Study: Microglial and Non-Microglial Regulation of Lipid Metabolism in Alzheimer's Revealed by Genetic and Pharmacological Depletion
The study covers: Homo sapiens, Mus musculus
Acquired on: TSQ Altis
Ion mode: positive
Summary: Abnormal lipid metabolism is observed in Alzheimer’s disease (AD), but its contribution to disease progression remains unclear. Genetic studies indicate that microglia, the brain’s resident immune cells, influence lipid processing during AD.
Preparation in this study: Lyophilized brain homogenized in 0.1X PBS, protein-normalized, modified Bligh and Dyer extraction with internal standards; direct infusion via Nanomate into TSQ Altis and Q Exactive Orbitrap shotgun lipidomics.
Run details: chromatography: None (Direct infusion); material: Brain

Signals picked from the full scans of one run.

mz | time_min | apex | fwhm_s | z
650.1 | 6.18 | 4.8e5 | 14 | -
638.5 | 6.18 | 4.7e5 | 18 | -
961.5 | 6.18 | 4.1e5 | 10 | -
727.1 | 6.18 | 3.8e5 | 5 | -
906.6 | 6.18 | 3.8e5 | 7 | -
920.3 | 6.18 | 3.6e5 | 34 | -
980.9 | 6.19 | 6.2e5 | 16 | -
639.3 | 6.19 | 5.6e5 | 37 | -
652.5 | 6.19 | 5.4e5 | 6 | -
979.6 | 6.19 | 4.7e5 | 54 | -
804.9 | 6.19 | 4.0e5 | 4 | -
911.2 | 6.19 | 3.5e5 | 3 | -
871.6 | 6.21 | 9.9e5 | 4 | 1
851.6 | 6.21 | 5.0e5 | 35 | -
751.3 | 6.21 | 4.9e5 | 9 | -
719.1 | 6.21 | 4.7e5 | 6 | -
878.8 | 6.21 | 4.5e5 | 15 | -
893.6 | 6.21 | 4.1e5 | 74 | -
896.7 | 6.22 | 5.2e5 | 21 | -
907.4 | 6.22 | 4.1e5 | 4 | -
850.8 | 6.22 | 4.0e5 | 8 | -
871.1 | 6.22 | 3.9e5 | 18 | -
823.5 | 6.23 | 7.6e5 | 15 | -
957.6 | 6.23 | 7.2e5 | 18 | 1
846.3 | 6.23 | 4.5e5 | 11 | -
874.5 | 6.23 | 4.4e5 | 37 | -
980.5 | 6.23 | 4.3e5 | 12 | -
933.0 | 6.23 | 4.2e5 | 5 | -
898.0 | 6.23 | 3.8e5 | 25 | -
709.3 | 6.25 | 5.2e5 | 6 | -
601.7 | 6.25 | 4.9e5 | 4 | -
623.2 | 6.25 | 4.3e5 | 8 | -
644.0 | 6.25 | 3.7e5 | 10 | -
898.6 | 6.26 | 8.3e5 | 10 | -
745.1 | 6.26 | 5.6e5 | 9 | -
913.7 | 6.26 | 4.6e5 | 40 | -
867.5 | 6.26 | 4.6e5 | 56 | -
860.4 | 6.26 | 4.3e5 | 22 | 1
940.6 | 6.26 | 3.9e5 | 14 | -
715.2 | 6.27 | 9.4e5 | 10 | -
